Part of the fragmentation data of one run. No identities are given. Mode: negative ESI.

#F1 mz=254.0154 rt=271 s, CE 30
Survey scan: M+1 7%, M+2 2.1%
61.9870 [999]

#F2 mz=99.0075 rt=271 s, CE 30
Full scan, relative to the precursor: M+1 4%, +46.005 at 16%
53.0021 [21] 71.0126 [999] 99.0078 [104]

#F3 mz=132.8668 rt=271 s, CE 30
71.0126 [6] 72.9917 [38] 75.0075 [32] 115.0025 [18] 132.8668 [999]

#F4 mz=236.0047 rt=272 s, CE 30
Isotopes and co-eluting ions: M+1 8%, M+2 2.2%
61.9870 [999] 142.9975 [98]

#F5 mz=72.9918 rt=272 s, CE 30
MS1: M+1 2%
57.7077 [32] 63.2122 [34] 72.9918 [999]

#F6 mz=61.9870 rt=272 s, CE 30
61.9870 [999]

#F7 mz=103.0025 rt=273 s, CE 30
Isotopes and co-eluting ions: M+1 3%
59.0125 [999] 103.0023 [68]

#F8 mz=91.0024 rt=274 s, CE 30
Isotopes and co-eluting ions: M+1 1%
51.9304 [999] 74.1042 [984]

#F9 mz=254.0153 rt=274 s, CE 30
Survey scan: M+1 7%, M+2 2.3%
61.9870 [999]

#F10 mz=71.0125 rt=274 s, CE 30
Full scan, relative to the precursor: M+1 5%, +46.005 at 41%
53.0019 [110] 68.9969 [35] 71.0126 [999]

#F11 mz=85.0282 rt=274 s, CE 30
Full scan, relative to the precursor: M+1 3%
53.5603 [216] 53.7612 [221] 55.0176 [999] 55.8446 [229] 57.0334 [416] 75.4728 [206]

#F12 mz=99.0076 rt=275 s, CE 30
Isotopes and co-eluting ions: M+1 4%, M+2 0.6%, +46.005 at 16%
53.0021 [44] 71.0125 [999] 99.0078 [119]

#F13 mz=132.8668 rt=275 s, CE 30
72.9919 [30] 75.0075 [30] 115.0027 [9] 132.8668 [999]

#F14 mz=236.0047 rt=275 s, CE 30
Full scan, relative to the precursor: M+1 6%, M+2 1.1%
61.9870 [999] 142.9976 [108] 173.0087 [20]

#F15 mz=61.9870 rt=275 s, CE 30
61.9870 [999]

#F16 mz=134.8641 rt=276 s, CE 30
134.8332 [5] 134.8643 [999] 134.8934 [95] 135.0498 [5]

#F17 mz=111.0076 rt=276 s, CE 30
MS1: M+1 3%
55.0176 [264] 83.0126 [999] 111.0078 [185]

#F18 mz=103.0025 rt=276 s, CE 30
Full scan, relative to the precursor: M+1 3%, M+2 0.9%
59.0125 [999] 103.0024 [58]

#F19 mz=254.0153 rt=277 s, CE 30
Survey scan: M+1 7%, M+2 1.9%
61.9870 [999]

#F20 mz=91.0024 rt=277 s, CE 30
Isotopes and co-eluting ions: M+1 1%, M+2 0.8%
51.6086 [854] 65.0617 [967] 70.2477 [999] 77.7461 [989]

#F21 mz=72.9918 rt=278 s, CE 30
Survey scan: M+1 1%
52.3262 [26] 72.9918 [999]

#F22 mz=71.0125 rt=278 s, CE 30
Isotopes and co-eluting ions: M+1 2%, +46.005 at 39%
53.0019 [120] 68.9970 [35] 71.0126 [999]

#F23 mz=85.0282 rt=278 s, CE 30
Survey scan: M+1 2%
55.0176 [999] 57.0333 [383] 60.0339 [238] 81.0325 [214] 85.0284 [405]

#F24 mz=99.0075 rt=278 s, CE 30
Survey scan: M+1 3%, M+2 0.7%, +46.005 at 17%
53.0022 [21] 71.0126 [999] 99.0078 [108]

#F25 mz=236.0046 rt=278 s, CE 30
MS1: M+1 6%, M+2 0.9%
61.9870 [999] 142.9976 [111]

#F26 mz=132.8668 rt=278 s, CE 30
71.0126 [7] 72.9918 [33] 75.0076 [34] 115.0025 [8] 132.8668 [999]

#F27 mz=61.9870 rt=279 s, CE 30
61.9870 [999]

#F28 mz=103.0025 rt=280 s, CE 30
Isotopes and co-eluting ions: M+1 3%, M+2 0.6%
59.0125 [999] 103.0027 [56]

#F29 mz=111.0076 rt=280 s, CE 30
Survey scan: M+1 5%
55.0176 [283] 83.0126 [999] 111.0076 [179]

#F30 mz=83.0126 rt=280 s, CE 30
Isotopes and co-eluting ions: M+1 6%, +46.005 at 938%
55.0176 [853] 62.9669 [28] 71.0127 [63] 83.0126 [999]

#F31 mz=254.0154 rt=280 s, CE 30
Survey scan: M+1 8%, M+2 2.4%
61.9870 [999]

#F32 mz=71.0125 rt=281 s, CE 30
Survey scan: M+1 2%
53.0019 [113] 68.9968 [39] 71.0125 [999]

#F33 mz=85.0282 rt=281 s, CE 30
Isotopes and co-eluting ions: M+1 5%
55.0176 [999] 57.0333 [600] 61.2084 [65] 82.7650 [62] 85.0281 [400]

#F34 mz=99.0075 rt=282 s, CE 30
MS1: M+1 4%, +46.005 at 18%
53.0020 [50] 71.0126 [999] 99.0074 [87]

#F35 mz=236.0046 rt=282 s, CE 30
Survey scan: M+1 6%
61.9870 [999] 142.9977 [107]

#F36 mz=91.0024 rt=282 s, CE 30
53.1657 [997] 61.3607 [957] 73.4997 [998] 83.1320 [999]

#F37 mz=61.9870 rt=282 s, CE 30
61.9870 [999]

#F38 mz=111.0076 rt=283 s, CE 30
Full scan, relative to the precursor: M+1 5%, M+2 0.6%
55.0176 [289] 83.0126 [999] 111.0078 [203]

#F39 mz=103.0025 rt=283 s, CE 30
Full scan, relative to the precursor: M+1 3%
59.0125 [999] 103.0024 [68]

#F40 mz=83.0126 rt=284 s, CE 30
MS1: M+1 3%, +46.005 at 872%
55.0176 [776] 71.0126 [76] 83.0126 [999]

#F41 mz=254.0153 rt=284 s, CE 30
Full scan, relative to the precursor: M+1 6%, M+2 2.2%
61.9870 [999]

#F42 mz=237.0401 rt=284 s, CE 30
61.9871 [317] 62.9839 [16] 99.0075 [22] 112.9867 [24] 134.0363 [563] 137.0235 [76] 139.0389 [27] 142.9978 [15] 144.0009 [26] 149.0598 [211] 178.0265 [626] 193.0501 [240] 222.0168 [159] 237.0405 [999]

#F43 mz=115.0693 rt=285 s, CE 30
59.0125 [15] 71.0127 [9] 87.0076 [33] 103.0172 [6] 115.0693 [999]

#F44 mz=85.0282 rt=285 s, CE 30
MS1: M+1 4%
55.0176 [999] 57.0333 [595] 57.9948 [67] 85.0282 [404]

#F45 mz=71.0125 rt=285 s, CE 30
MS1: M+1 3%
53.0019 [110] 68.9969 [43] 71.0126 [999]

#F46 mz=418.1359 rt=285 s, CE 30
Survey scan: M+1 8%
154.1228 [83] 180.1020 [29] 182.1181 [183] 226.1082 [999]

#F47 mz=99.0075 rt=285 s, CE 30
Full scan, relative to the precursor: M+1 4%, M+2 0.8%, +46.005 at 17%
71.0125 [999] 99.0075 [62]

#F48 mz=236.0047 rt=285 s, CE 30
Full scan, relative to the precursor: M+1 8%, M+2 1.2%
61.9870 [999] 142.9976 [113]

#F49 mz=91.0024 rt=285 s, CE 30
50.0847 [999] 50.8039 [735]

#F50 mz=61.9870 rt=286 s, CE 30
61.9870 [999]

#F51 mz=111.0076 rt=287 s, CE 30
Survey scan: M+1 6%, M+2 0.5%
55.0176 [307] 83.0126 [999] 111.0075 [192]

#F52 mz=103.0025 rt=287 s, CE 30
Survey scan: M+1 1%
59.0125 [999] 103.0025 [50]

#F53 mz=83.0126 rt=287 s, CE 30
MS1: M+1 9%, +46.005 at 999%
50.9212 [35] 55.0177 [796] 71.0125 [56] 83.0126 [999]

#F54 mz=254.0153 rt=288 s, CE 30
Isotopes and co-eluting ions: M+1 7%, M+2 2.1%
61.9870 [999]

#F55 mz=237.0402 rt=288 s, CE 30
61.9870 [321] 62.9841 [11] 112.9869 [28] 121.0282 [13] 134.0363 [430] 137.0235 [53] 139.0388 [26] 144.0012 [36] 149.0598 [206] 178.0264 [537] 193.0502 [233] 222.0169 [134] 237.0404 [999]

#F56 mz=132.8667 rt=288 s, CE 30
71.0125 [7] 72.9917 [12] 75.0075 [17] 115.0024 [13] 132.8668 [999]

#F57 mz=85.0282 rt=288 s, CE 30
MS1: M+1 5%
55.0176 [999] 57.0332 [610] 67.9385 [84] 85.0282 [182]

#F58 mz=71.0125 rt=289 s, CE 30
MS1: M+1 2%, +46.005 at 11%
53.0020 [113] 68.9969 [40] 71.0126 [999]

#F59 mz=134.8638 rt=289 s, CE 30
92.0243 [16] 134.8643 [999]

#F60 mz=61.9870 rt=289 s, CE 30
61.9870 [999]

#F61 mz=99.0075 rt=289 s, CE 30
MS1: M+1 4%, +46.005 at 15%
53.0021 [49] 71.0125 [999] 99.0075 [91]

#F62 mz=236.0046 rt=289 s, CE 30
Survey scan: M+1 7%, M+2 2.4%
61.9870 [999] 142.9977 [105]

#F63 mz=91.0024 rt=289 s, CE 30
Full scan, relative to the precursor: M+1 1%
66.3221 [999]

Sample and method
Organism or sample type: Arabidopsis thaliana
MS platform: Thermo Q Exactive HF hybrid Orbitrap
Material: plant tissue
Method: HILIC amide, negative mode
Dataset: Arabidopsis Nit1 knockout metabolomics
